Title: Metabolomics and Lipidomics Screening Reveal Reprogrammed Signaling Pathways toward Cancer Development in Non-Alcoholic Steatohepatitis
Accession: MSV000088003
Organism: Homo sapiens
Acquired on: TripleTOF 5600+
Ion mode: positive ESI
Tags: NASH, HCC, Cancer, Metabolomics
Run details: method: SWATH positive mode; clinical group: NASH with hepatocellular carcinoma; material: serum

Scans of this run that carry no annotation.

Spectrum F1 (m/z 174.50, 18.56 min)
- 172.1079	171
- 171.0995	124
- 170.1003	195
- 165.0792	135
- 163.0743	149
- 163.0405	204
- 162.1138	231
- 159.0840	144
- 158.1538	1000
- 158.0974	130
- 149.1185	165
- 149.0236	687
- 135.0986	301
- 135.0433	372
- 133.0632	197
- 128.0646	123
- 111.0785	142
- 107.0494	135
- 105.0321	294
- 102.0894	225
- 93.0680	133
- 91.0536	128
- 79.0526	129
- 77.0396	172
- 73.0653	159
- 59.0486	151
- 57.0687	173
- 55.0540	135

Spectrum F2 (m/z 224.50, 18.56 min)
- 222.1568	171
- 220.1841	323
- 219.1800	178
- 217.1074	268
- 214.2565	215
- 213.1113	193
- 207.1629	179
- 205.1586	985
- 189.1620	153
- 177.0559	290
- 165.0549	183
- 159.0652	319
- 155.0730	160
- 149.0238	1000
- 147.0767	200
- 143.0869	148
- 141.0007	153
- 135.1170	202
- 133.1001	261
- 129.0669	217
- 121.0274	210
- 111.1181	145
- 111.0428	145
- 93.0685	210
- 91.0518	223
- 77.0369	215
- 73.0643	287
- 69.0690	148

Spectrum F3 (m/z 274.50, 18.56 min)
- 270.3136	106
- 259.2102	23
- 256.3001	108
- 253.2160	28
- 241.1929	25
- 235.2060	21
- 205.0855	65
- 201.0453	40
- 199.1478	21
- 161.1336	22
- 161.0943	24
- 150.0276	120
- 149.0238	1000
- 145.0994	20
- 135.1172	22
- 133.0985	34
- 121.1031	31
- 121.0284	26
- 119.0847	33
- 109.1011	21
- 95.0856	25
- 93.0696	20
- 81.0709	23
- 67.0540	23
- 57.0704	52

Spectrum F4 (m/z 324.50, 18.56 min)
- 321.2431	233
- 319.2219	211
- 317.2126	453
- 317.1211	166
- 315.2520	207
- 313.2403	363
- 311.2631	223
- 309.1775	183
- 305.3038	249
- 304.3015	757
- 304.2365	250
- 303.2321	1000
- 297.2457	394
- 295.2324	224
- 291.2449	226
- 285.2215	280
- 279.2360	290
- 277.2172	250
- 263.2410	170
- 163.0759	937
- 147.0812	610
- 133.0985	189
- 131.0856	210
- 119.0865	206
- 112.8959	237
- 105.0336	225
- 95.0867	165
- 91.0545	211

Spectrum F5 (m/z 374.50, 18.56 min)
- 372.3523	67
- 365.1395	247
- 363.2598	75
- 359.2022	88
- 357.2955	58
- 355.2870	63
- 355.0788	69
- 354.3357	70
- 353.1983	67
- 351.1925	66
- 343.1565	56
- 342.2732	109
- 341.2678	483
- 337.3090	68
- 335.2794	128
- 329.2541	57
- 317.2516	61
- 239.2359	108
- 164.0783	224
- 163.0763	1000
- 149.0237	198
- 147.0797	72
- 144.1028	76
- 133.0959	61
- 129.0615	89
- 105.0346	161
- 85.0291	826
- 60.0807	75

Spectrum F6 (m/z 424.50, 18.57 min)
- 412.3460	23
- 411.2971	51
- 410.2999	77
- 409.2884	20
- 408.2893	52
- 407.2844	58
- 402.3506	134
- 401.3472	529
- 400.3427	1000
- 342.2750	30
- 341.2693	99
- 279.2341	81
- 239.2388	21
- 85.0276	216
- 60.0804	22

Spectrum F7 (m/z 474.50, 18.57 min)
- 472.3365	213
- 471.3379	511
- 469.2174	224
- 468.3921	208
- 468.2912	312
- 467.2752	745
- 465.3334	335
- 465.2597	297
- 464.3145	995
- 463.3446	265
- 461.1882	286
- 459.1742	210
- 457.2919	290
- 453.2216	227
- 451.3651	591
- 451.2915	202
- 450.3528	1000
- 446.1225	275
- 445.1226	583
- 429.0893	362
- 417.3076	211
- 341.0154	559
- 292.2972	204
- 279.2308	418
- 221.0861	304
- 184.0732	595
- 147.0697	381
- 133.0861	208

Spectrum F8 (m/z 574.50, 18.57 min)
- 572.3589	226
- 571.3359	456
- 570.3499	320
- 567.2986	191
- 567.1465	205
- 564.4380	165
- 564.3501	128
- 563.3358	139
- 561.4873	139
- 561.3213	275
- 560.3148	336
- 559.3820	373
- 556.4373	198
- 555.3246	375
- 554.3207	383
- 553.3120	1000
- 551.6351	124
- 551.3848	146
- 550.6258	199
- 550.3929	199
- 550.3424	155
- 533.3837	121
- 527.2499	201
- 512.4176	285
- 511.2794	119
- 227.1974	132
- 133.0867	122
- 104.1063	145

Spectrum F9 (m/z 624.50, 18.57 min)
- 622.4406	143
- 621.4302	535
- 620.4322	1000
- 619.3729	64
- 617.1806	175
- 616.1783	299
- 615.4395	54
- 614.1829	53
- 613.3178	62
- 612.1835	188
- 611.1849	224
- 610.1825	336
- 609.3063	54
- 608.3763	60
- 607.2370	53
- 603.4045	158
- 600.4749	58
- 558.1656	50
- 557.1594	70
- 556.4426	87
- 548.3318	51
- 546.3262	98
- 533.3398	60
- 357.0642	55
- 356.0699	75
- 355.0696	226
- 281.0522	54
- 221.0844	62

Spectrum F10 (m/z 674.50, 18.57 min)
- 671.4898	132
- 668.4360	118
- 666.4705	105
- 666.4122	143
- 665.4681	352
- 665.4030	232
- 664.4675	1000
- 663.4142	225
- 661.4265	93
- 660.4073	88
- 659.3853	177
- 658.3830	309
- 657.3557	129
- 655.3184	262
- 654.1367	117
- 651.2542	120
- 647.4445	138
- 621.4090	91
- 618.1732	95
- 617.1850	171
- 616.1809	364
- 601.4842	84
- 600.4681	209
- 548.3158	107
- 546.3295	293
- 429.0890	211
- 341.0188	81
- 177.1125	86

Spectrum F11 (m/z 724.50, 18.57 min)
- 724.5070	44
- 722.4474	48
- 719.4583	44
- 717.5540	85
- 716.5645	44
- 715.3657	79
- 713.3322	42
- 712.4376	64
- 711.4131	60
- 711.3606	44
- 710.4492	91
- 709.4785	141
- 709.4060	54
- 708.4825	322
- 707.4366	48
- 706.5534	54
- 705.5833	114
- 704.5748	541
- 703.5724	1000
- 701.4311	41
- 682.4579	87
- 645.4974	53
- 644.4962	107
- 621.4091	97
- 185.0737	63
- 184.0721	799
- 133.0853	60
- 89.0584	42

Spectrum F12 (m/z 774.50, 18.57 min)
- 770.4943	466
- 768.5692	237
- 768.4404	213
- 767.3824	336
- 763.4095	252
- 762.4556	252
- 761.4046	292
- 761.2218	228
- 760.5811	220
- 760.2043	212
- 759.5786	219
- 759.4440	195
- 759.2228	220
- 758.2252	579
- 757.5311	545
- 757.3766	236
- 756.5546	988
- 755.5895	203
- 754.5316	430
- 753.5245	689
- 753.4504	219
- 752.5106	1000
- 751.5934	194
- 751.4261	210
- 688.5160	529
- 548.3282	214
- 546.3274	374
- 184.0729	571

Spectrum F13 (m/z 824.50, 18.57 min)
- 824.5026	103
- 821.4260	127
- 819.4927	185
- 818.4855	244
- 817.4597	229
- 815.6754	155
- 814.5051	145
- 813.3692	102
- 812.5215	373
- 811.5165	267
- 810.5023	102
- 810.4107	106
- 809.5358	193
- 807.5696	411
- 806.5649	1000
- 805.4205	116
- 804.4443	116
- 803.3293	116
- 753.4796	154
- 733.5475	133
- 732.5421	300
- 709.4517	168
- 586.3211	140
- 564.4873	121
- 547.3378	159
- 546.3289	453
- 530.3620	176
- 184.0734	234

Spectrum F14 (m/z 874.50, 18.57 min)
- 872.5454	168
- 871.4341	176
- 869.5513	157
- 867.5425	253
- 867.3850	192
- 866.4249	157
- 865.5676	192
- 865.4096	174
- 864.6078	192
- 863.6046	360
- 862.6086	1000
- 862.5175	228
- 861.4714	210
- 858.5730	174
- 856.5574	191
- 855.5243	157
- 855.4805	175
- 854.5900	156
- 854.5280	192
- 853.4770	200
- 850.7746	191
- 850.5820	190
- 601.5042	182
- 586.3205	159
- 548.3178	196
- 547.3370	167
- 546.3328	566
- 530.3582	273

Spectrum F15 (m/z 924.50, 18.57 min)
- 921.9928	327
- 920.5874	776
- 919.5995	293
- 914.5339	550
- 913.5424	516
- 913.2210	326
- 911.5080	308
- 909.5364	292
- 907.6630	325
- 907.5673	292
- 907.2361	359
- 906.5331	755
- 905.8345	375
- 905.5104	756
- 901.4424	411
- 870.2615	303
- 840.2342	362
- 794.3326	304
- 764.3436	284
- 754.3450	407
- 694.3588	285
- 692.3810	360
- 690.3795	313
- 586.3218	345
- 560.4947	324
- 548.3243	440
- 547.3405	721
- 546.3363	1000

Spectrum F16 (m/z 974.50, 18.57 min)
- 972.1394	315
- 971.9337	313
- 971.5513	297
- 970.4153	312
- 968.8323	451
- 966.5522	346
- 964.9416	277
- 964.5074	312
- 964.1779	471
- 964.0203	539
- 963.6363	960
- 962.6233	734
- 959.9604	606
- 958.9853	554
- 957.8961	310
- 957.6116	521
- 956.5700	450
- 956.1684	432
- 955.4194	551
- 953.7178	344
- 953.5128	344
- 952.2051	344
- 902.2059	372
- 586.3326	432
- 548.3132	739
- 547.3356	421
- 546.3378	1000
- 530.3631	401

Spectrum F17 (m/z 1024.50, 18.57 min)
- 1022.3796	351
- 1021.0570	307
- 1020.6599	351
- 1019.6611	394
- 1019.5504	265
- 1019.4584	286
- 1013.6931	330
- 1011.5472	350
- 1010.7070	392
- 1008.6658	392
- 1007.6564	416
- 1007.4386	305
- 1006.6355	592
- 1005.1833	391
- 1004.4734	391
- 1003.6232	329
- 1002.6825	525
- 1002.6324	304
- 1002.4673	304
- 1001.9510	503
- 1001.5206	524
- 1001.3696	304
- 587.3248	301
- 586.3224	368
- 549.3090	289
- 548.3170	598
- 547.3455	451
- 546.3323	1000

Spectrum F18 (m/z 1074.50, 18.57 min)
- 1072.6099	189
- 1072.0227	169
- 1071.6300	227
- 1071.5642	123
- 1070.6656	131
- 1068.7766	188
- 1068.3922	161
- 1067.5878	207
- 1065.6714	122
- 1063.5699	168
- 1061.5784	141
- 1057.6747	198
- 1057.4177	131
- 1056.6173	261
- 1055.6591	337
- 1054.8517	130
- 1054.0813	186
- 1053.5983	160
- 1051.6840	178
- 1050.6760	234
- 808.2935	114
- 586.3377	217
- 548.3093	257
- 547.3352	190
- 546.3268	1000
- 530.3447	199
- 518.3052	118
- 112.8943	117

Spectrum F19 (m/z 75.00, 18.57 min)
- 73.0634	125
- 72.0805	54
- 70.0626	146
- 69.0451	202
- 68.0556	52
- 65.0376	26
- 61.0284	80
- 60.0807	92
- 60.0450	110
- 59.0494	1000
- 58.8661	57
- 56.0498	39
- 55.0539	41
- 53.0387	63
- 53.0018	98
- 51.0206	42

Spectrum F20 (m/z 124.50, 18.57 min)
- 122.0952	115
- 121.0271	181
- 120.0799	132
- 119.0861	177
- 118.0846	1000
- 117.0693	67
- 115.0538	58
- 114.0908	111
- 109.0748	66
- 108.0783	91
- 107.0715	101
- 100.0749	54
- 92.0481	58
- 91.0544	83
- 89.0606	51
- 81.0640	51
- 79.0532	111
- 77.0374	106
- 73.0640	182
- 72.0792	209
- 70.0636	59
- 66.0396	55
- 65.0382	263
- 59.0711	219
- 59.0475	455
- 58.0642	624
- 55.0535	109
- 53.0364	56

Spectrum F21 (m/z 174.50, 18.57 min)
- 168.0775	115
- 163.0384	174
- 162.1118	228
- 161.0959	118
- 159.1553	136
- 158.1541	1000
- 158.0985	206
- 156.0845	112
- 152.1430	110
- 149.0239	450
- 145.0663	120
- 141.0670	126
- 135.1013	241
- 135.0446	476
- 133.0649	190
- 121.0279	114
- 119.0905	124
- 115.0550	115
- 107.0490	174
- 105.0682	117
- 105.0313	306
- 91.0540	109
- 77.0378	204
- 73.0637	217
- 65.0388	116
- 59.0471	118
- 57.0693	162
- 55.0536	135

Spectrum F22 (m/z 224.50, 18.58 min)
- 222.1152	251
- 220.1844	396
- 219.1767	296
- 219.0689	145
- 217.1074	203
- 206.1626	264
- 205.1591	1000
- 203.1405	144
- 195.1129	161
- 177.0554	157
- 165.0589	228
- 163.0811	172
- 159.0666	188
- 149.0244	915
- 145.1017	289
- 133.1049	143
- 131.0877	151
- 129.0718	160
- 121.0677	152
- 119.0869	154
- 109.1024	141
- 95.0867	180
- 93.0704	211
- 91.0555	158
- 77.0394	169
- 73.0657	238
- 69.0712	201
- 57.0694	143

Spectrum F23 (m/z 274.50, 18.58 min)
- 271.3170	21
- 270.3175	64
- 270.2804	21
- 259.2062	27
- 257.1895	24
- 256.2990	100
- 205.0880	60
- 201.0437	25
- 151.1130	20
- 150.0273	139
- 149.0242	1000
- 147.1190	27
- 135.1170	30
- 133.0991	36
- 121.1012	21
- 121.0274	31
- 119.0882	25
- 107.0851	22
- 95.0849	26
- 81.0704	26
- 57.0697	32

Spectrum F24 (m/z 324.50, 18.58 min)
- 321.2390	177
- 319.2194	146
- 317.2096	301
- 317.1200	174
- 313.2346	220
- 312.3254	151
- 309.1846	173
- 305.2953	176
- 304.2966	594
- 304.2399	180
- 303.2296	661
- 297.2412	297
- 291.2439	163
- 285.2192	147
- 279.2310	281
- 277.2187	236
- 164.0795	141
- 163.0755	1000
- 159.1178	150
- 147.0798	461
- 133.0984	153
- 131.0844	183
- 119.0856	158
- 112.8951	168
- 109.1009	150
- 105.0335	219
- 95.0854	144
- 91.0544	144

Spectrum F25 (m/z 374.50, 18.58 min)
- 369.2859	42
- 367.2235	42
- 365.1349	194
- 364.2581	44
- 359.2946	42
- 359.2026	54
- 357.3029	47
- 354.3278	79
- 351.1744	51
- 343.1533	103
- 342.2686	82
- 341.2661	423
- 341.0959	45
- 337.3083	71
- 335.2755	90
- 321.2409	50
- 239.2360	66
- 165.0861	49
- 164.0780	138
- 163.0741	1000
- 149.0218	167
- 147.0769	55
- 144.1024	57
- 133.0881	62
- 129.0544	71
- 105.0314	141
- 85.0266	510
- 60.0794	52

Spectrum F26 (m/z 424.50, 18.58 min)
- 411.2984	51
- 410.3075	94
- 408.2865	57
- 407.2810	41
- 403.3340	31
- 402.3525	127
- 401.3487	548
- 400.3440	1000
- 391.2920	22
- 342.2730	28
- 341.2712	103
- 279.2332	35
- 239.2422	21
- 144.1032	23
- 86.0318	20
- 85.0288	203

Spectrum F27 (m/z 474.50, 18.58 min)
- 472.3422	213
- 471.3333	541
- 469.2282	286
- 467.2826	506
- 466.3132	316
- 465.3197	273
- 465.2649	393
- 464.3179	1000
- 463.3286	281
- 457.2790	197
- 455.2330	231
- 453.2527	226
- 452.3639	222
- 451.3648	528
- 450.3552	921
- 447.1241	246
- 445.1201	426
- 430.0834	216
- 429.0850	322
- 417.3139	221
- 369.1263	204
- 359.2085	233
- 341.0177	457
- 279.2299	440
- 221.0855	191
- 184.0724	671
- 147.0644	200
- 112.8937	255

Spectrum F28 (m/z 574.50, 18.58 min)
- 572.3512	294
- 571.3381	614
- 570.3539	288
- 569.4293	165
- 567.1372	283
- 565.3171	196
- 564.4380	225
- 563.3227	161
- 562.3672	135
- 561.3157	260
- 560.3049	448
- 559.3864	452
- 559.3096	160
- 556.4388	167
- 555.3179	418
- 554.3132	604
- 553.3080	1000
- 551.6285	219
- 550.6317	314
- 550.3829	243
- 540.3787	153
- 527.2555	269
- 512.4117	204
- 501.2434	141
- 279.2337	138
- 277.2187	145
- 133.0847	151
- 104.1064	208

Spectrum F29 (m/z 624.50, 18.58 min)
- 622.4340	170
- 621.4363	443
- 620.4382	1000
- 619.3794	100
- 617.1796	138
- 616.4302	55
- 616.1760	366
- 614.1777	86
- 613.3312	47
- 613.1884	81
- 612.1819	198
- 611.3122	62
- 611.1896	262
- 610.1879	360
- 609.2559	52
- 606.3302	52
- 605.3815	61
- 604.4252	66
- 603.4134	128
- 600.4626	53
- 557.4462	62
- 556.4468	103
- 548.3266	50
- 546.3354	156
- 357.0704	56
- 356.0767	68
- 355.0712	278
- 281.0527	69

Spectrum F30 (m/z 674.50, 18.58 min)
- 668.4077	118
- 667.3947	99
- 666.4829	257
- 665.4473	544
- 664.4669	1000
- 663.4171	229
- 660.4095	151
- 659.3571	96
- 658.3870	198
- 657.3358	108
- 655.3231	278
- 653.4303	99
- 652.4158	96
- 651.2620	107
- 648.4404	98
- 647.4351	224
- 621.4137	122
- 617.1740	131
- 616.1795	281
- 601.4691	109
- 600.4767	315
- 586.3232	105
- 577.3762	163
- 548.3132	96
- 546.3289	167
- 535.3061	92
- 429.0965	139
- 341.0231	199

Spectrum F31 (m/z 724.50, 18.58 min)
- 721.4621	63
- 719.5179	54
- 717.5601	67
- 715.3629	63
- 715.2821	60
- 710.4880	65
- 710.4178	50
- 709.4871	134
- 709.4290	117
- 708.4852	356
- 708.4115	80
- 707.5085	62
- 706.5870	60
- 706.4440	117
- 705.5884	159
- 704.5825	475
- 703.5758	1000
- 701.3500	89
- 691.4901	51
- 682.4600	131
- 666.4792	55
- 665.4160	55
- 645.5024	97
- 644.4985	140
- 621.4034	106
- 546.3285	49
- 185.0773	68
- 184.0735	771

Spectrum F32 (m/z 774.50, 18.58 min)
- 770.4995	297
- 769.5397	264
- 769.2864	274
- 768.4894	551
- 767.3290	265
- 766.4740	381
- 763.4366	317
- 761.2087	294
- 760.5988	305
- 760.2245	422
- 759.2316	600
- 758.5526	420
- 758.2126	632
- 757.5554	273
- 757.4763	336
- 756.5459	873
- 755.5049	388
- 754.5389	411
- 754.4643	293
- 753.4722	628
- 752.5021	639
- 751.4731	366
- 710.4348	346
- 709.4583	304
- 688.5083	673
- 616.1771	274
- 546.3296	564
- 184.0723	1000

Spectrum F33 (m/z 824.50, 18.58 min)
- 822.5284	122
- 821.5458	200
- 820.5128	151
- 818.4854	322
- 817.4596	282
- 814.5162	185
- 813.4955	160
- 812.5147	204
- 811.5092	311
- 810.7143	116
- 810.5576	160
- 808.5756	121
- 808.4896	106
- 807.5613	461
- 806.5602	1000
- 805.5415	154
- 805.4108	135
- 804.5527	237
- 802.4347	160
- 801.5926	154
- 800.5225	130
- 732.5388	101
- 564.4991	146
- 548.3172	215
- 546.3334	255
- 532.3332	102
- 530.3497	121
- 184.0709	250

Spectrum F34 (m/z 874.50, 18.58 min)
- 872.4054	391
- 871.4510	210
- 869.5421	200
- 867.5666	262
- 866.5200	283
- 865.5745	221
- 864.6338	294
- 864.5272	221
- 863.6004	736
- 862.6085	1000
- 861.6544	188
- 861.5070	199
- 860.5300	345
- 859.5449	208
- 856.5383	415
- 851.5115	198
- 850.7766	290
- 776.5774	308
- 680.3865	196
- 676.3948	259
- 616.1934	283
- 604.4708	202
- 590.5439	190
- 586.3282	259
- 579.5339	429
- 547.3378	250
- 546.3290	812
- 530.3717	189

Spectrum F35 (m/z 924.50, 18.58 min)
- 920.6260	318
- 919.5904	397
- 918.6135	554
- 918.4419	356
- 917.4094	316
- 912.0410	278
- 911.4045	394
- 910.6203	337
- 906.5654	631
- 906.2475	889
- 906.0072	354
- 905.5639	453
- 904.7919	314
- 904.5387	356
- 900.5320	431
- 885.2628	350
- 810.3025	431
- 797.4457	390
- 764.3412	289
- 716.3745	317
- 712.3369	316
- 692.3949	483
- 690.3939	535
- 678.4075	292
- 634.4245	332
- 547.3317	277
- 546.3348	1000
- 112.8969	293

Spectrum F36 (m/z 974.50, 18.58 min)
- 972.6453	255
- 970.6166	365
- 967.6061	367
- 966.3635	339
- 964.5963	324
- 964.2973	240
- 963.6382	324
- 963.5990	339
- 962.6420	762
- 962.2168	252
- 962.1529	253
- 960.9931	280
- 960.5701	365
- 959.6680	252
- 958.1870	238
- 952.6044	295
- 891.9792	242
- 752.3477	249
- 741.5358	297
- 706.3427	240
- 692.3760	300
- 616.4543	282
- 616.1735	282
- 586.3406	264
- 549.3246	340
- 548.3241	351
- 547.3344	234
- 546.3356	1000

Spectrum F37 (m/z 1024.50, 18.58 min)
- 1021.3317	149
- 1020.6162	224
- 1019.6495	248
- 1019.4307	345
- 1017.5087	246
- 1016.5944	222
- 1015.5400	260
- 1014.5859	221
- 1013.4899	172
- 1012.7527	186
- 1012.6422	295
- 1012.5505	197
- 1010.5967	160
- 1010.1388	186
- 1009.5900	221
- 1008.7614	319
- 1008.0413	196
- 1006.6447	296
- 1005.3315	294
- 1003.5377	185
- 1001.0242	318
- 942.1747	166
- 616.1698	173
- 586.3327	236
- 548.3168	274
- 546.3284	1000
- 530.3655	232
- 508.3637	192

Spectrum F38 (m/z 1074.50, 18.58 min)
- 1072.6177	484
- 1071.5667	809
- 1070.5132	201
- 1069.5114	283
- 1067.7096	241
- 1067.6184	223
- 1065.6302	281
- 1064.7516	443
- 1061.7020	544
- 1060.5576	302
- 1059.9169	320
- 1059.4387	240
- 1058.5171	320
- 1056.6794	239
- 1056.5862	279
- 1055.5122	359
- 1054.6345	321
- 1053.5352	300
- 1052.5581	458
- 1050.6508	483
- 996.1567	349
- 978.1028	269
- 586.3298	344
- 549.3290	230
- 548.3218	593
- 547.3289	536
- 546.3343	1000
- 530.3602	286

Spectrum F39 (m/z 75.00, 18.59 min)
- 73.0637	37
- 72.0788	131
- 72.0480	37
- 70.0650	77
- 69.0429	160
- 68.0494	40
- 61.0309	173
- 60.0801	30
- 60.0474	172
- 59.0483	1000
- 58.8655	46
- 57.0560	52
- 56.0472	101
- 55.0523	29
- 53.0380	35
- 53.0000	130
- 52.0263	28
- 51.0216	52

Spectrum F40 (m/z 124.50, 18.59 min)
- 122.0951	251
- 121.0283	239
- 120.0853	72
- 119.0856	122
- 118.0840	1000
- 114.0914	67
- 109.0755	111
- 109.0106	85
- 108.0777	176
- 107.0754	118
- 106.0615	60
- 93.0296	53
- 91.0539	137
- 89.0576	104
- 79.0498	78
- 78.0386	68
- 77.0379	87
- 73.0623	240
- 72.0798	216
- 70.0638	74
- 67.0535	91
- 65.0377	262
- 61.0282	55
- 59.0714	327
- 59.0480	409
- 58.0637	569
- 56.0488	74
- 55.0541	74

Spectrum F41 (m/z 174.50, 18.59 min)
- 171.1463	104
- 171.1077	95
- 163.1236	146
- 163.0783	146
- 163.0414	166
- 159.1597	96
- 158.1558	1000
- 158.0983	170
- 149.0246	468
- 135.1021	133
- 135.0470	273
- 123.0795	105
- 121.0290	102
- 118.0746	103
- 117.0655	141
- 116.0607	113
- 107.0505	108
- 105.0706	182
- 105.0340	284
- 102.0916	154
- 93.0666	98
- 91.0549	106
- 89.0638	105
- 79.0541	97
- 77.0393	269
- 73.0644	151
- 59.0496	115
- 57.0694	103

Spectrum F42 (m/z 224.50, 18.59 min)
- 222.1080	178
- 220.1781	429
- 219.1731	238
- 217.1079	297
- 210.1526	135
- 208.1256	134
- 207.1609	353
- 206.1633	162
- 205.1574	989
- 205.0827	179
- 204.1376	193
- 195.1097	135
- 177.1220	178
- 177.0547	203
- 175.1481	148
- 165.0553	273
- 159.0666	349
- 158.0271	188
- 149.0232	1000
- 147.1174	178
- 145.1007	171
- 143.0836	138
- 135.1156	139
- 129.0659	152
- 127.0601	139
- 121.0986	139
- 119.0841	207
- 93.0686	216

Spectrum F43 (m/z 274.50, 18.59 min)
- 271.2019	22
- 270.3148	59
- 257.1851	20
- 256.2984	100
- 253.2167	32
- 207.1321	28
- 205.0852	63
- 201.0469	34
- 165.1259	25
- 150.0257	151
- 149.0222	1000
- 147.1153	22
- 135.1148	27
- 133.0996	32
- 131.0847	24
- 121.0999	23
- 121.0269	44
- 109.0992	23
- 95.0844	37
- 81.0691	35
- 69.0684	21
- 67.0542	24
- 57.0694	42

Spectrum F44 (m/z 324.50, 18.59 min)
- 321.2413	97
- 319.2726	87
- 317.2098	187
- 313.2322	103
- 305.3024	104
- 304.2972	404
- 304.2297	129
- 303.2308	419
- 301.1428	121
- 297.2377	174
- 279.2289	160
- 277.2144	97
- 212.2332	87
- 164.0780	89
- 163.0744	1000
- 147.0784	341
- 145.1016	148
- 131.0836	141
- 129.0652	91
- 119.0842	129
- 112.8943	188
- 111.1145	85
- 105.0678	138
- 105.0320	353
- 95.0854	108
- 91.0528	156
- 81.0680	101
- 67.0546	88

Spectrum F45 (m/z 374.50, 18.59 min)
- 367.2276	56
- 366.2911	41
- 366.1520	51
- 365.2898	53
- 365.1330	206
- 360.2028	45
- 359.1966	75
- 354.3386	67
- 353.1046	41
- 351.2496	42
- 351.1966	45
- 343.1563	49
- 341.2678	336
- 335.2834	78
- 271.1542	55
- 257.0729	53
- 239.2415	101
- 164.0793	116
- 163.0761	1000
- 149.0237	117
- 147.0768	47
- 144.1033	66
- 130.0502	45
- 129.0568	45
- 105.0317	133
- 95.0855	40
- 85.0269	467
- 60.0789	40

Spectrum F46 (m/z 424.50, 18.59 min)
- 417.2708	27
- 411.3049	34
- 410.3024	58
- 409.2931	26
- 408.2891	34
- 407.2778	48
- 403.3463	29
- 402.3495	137
- 401.3479	552
- 400.3425	1000
- 383.2773	26
- 342.2688	33
- 341.2688	94
- 315.1811	21
- 279.2335	39
- 239.2389	25
- 86.0307	21
- 85.0276	238
- 60.0802	22

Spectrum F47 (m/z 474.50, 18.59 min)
- 472.3372	267
- 471.3304	735
- 469.2373	219
- 467.2746	549
- 466.3390	244
- 465.3424	346
- 465.2638	593
- 464.3119	987
- 461.3254	304
- 459.2739	237
- 451.3665	465
- 451.3103	236
- 450.3585	1000
- 449.3434	224
- 445.3265	268
- 445.1204	552
- 437.3447	226
- 433.3264	235
- 429.0917	308
- 417.3091	322
- 399.2898	236
- 359.2075	335
- 342.0186	262
- 341.0202	716
- 279.2319	363
- 221.0846	284
- 184.0729	791
- 147.0686	433

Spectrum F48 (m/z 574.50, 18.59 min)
- 572.3469	437
- 571.3362	504
- 570.3546	320
- 569.1396	293
- 567.1383	253
- 565.3612	178
- 564.4305	244
- 563.3182	211
- 562.3104	292
- 561.3185	264
- 560.4738	181
- 560.3054	272
- 559.3786	463
- 556.4430	234
- 555.3257	389
- 554.3176	510
- 553.3124	1000
- 551.6241	212
- 550.6318	451
- 550.3768	396
- 539.4078	181
- 527.2501	303
- 512.4127	342
- 508.3719	184
- 447.2550	246
- 341.3015	180
- 227.1972	204
- 133.0851	181

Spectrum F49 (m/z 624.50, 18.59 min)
- 622.4332	176
- 621.4327	518
- 620.4288	1000
- 618.4415	58
- 617.1741	161
- 616.1762	381
- 615.4337	68
- 614.1809	97
- 613.3290	54
- 612.1777	175
- 611.1807	251
- 610.1812	454
- 609.3063	67
- 605.3606	60
- 605.0963	60
- 604.4070	76
- 603.3989	187
- 601.4525	56
- 601.3491	53
- 601.2827	61
- 556.4364	118
- 546.3253	105
- 533.3355	55
- 357.0717	56
- 356.0668	87
- 355.0658	239
- 341.3031	75
- 221.0851	62

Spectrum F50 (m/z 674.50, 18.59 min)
- 671.4462	94
- 667.3669	91
- 666.4675	131
- 666.4073	100
- 665.4695	440
- 665.3871	132
- 664.4630	1000
- 663.4217	197
- 661.4197	158
- 660.3893	124
- 659.4005	146
- 658.3686	315
- 657.3323	140
- 655.3212	270
- 652.4054	133
- 651.2654	96
- 648.4412	114
- 647.4315	138
- 621.3876	103
- 617.1898	96
- 616.1816	448
- 600.4745	261
- 546.3385	153
- 429.0906	146
- 365.1435	102
- 355.0756	100
- 341.0187	92
- 133.0881	91

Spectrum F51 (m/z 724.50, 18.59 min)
- 722.4152	48
- 720.5182	125
- 718.5624	118
- 717.5685	72
- 717.4285	64
- 715.4750	77
- 714.8700	59
- 712.4792	50
- 711.4180	46
- 709.4810	155
- 708.4927	260
- 705.5902	126
- 705.1206	54
- 704.5775	516
- 703.5789	1000
- 703.4535	48
- 702.4684	59
- 701.3972	70
- 701.2869	47
- 682.4532	62
- 666.4611	50
- 665.4213	51
- 644.5049	154
- 621.3924	94
- 546.3365	52
- 381.1119	105
- 365.1371	52
- 184.0737	800
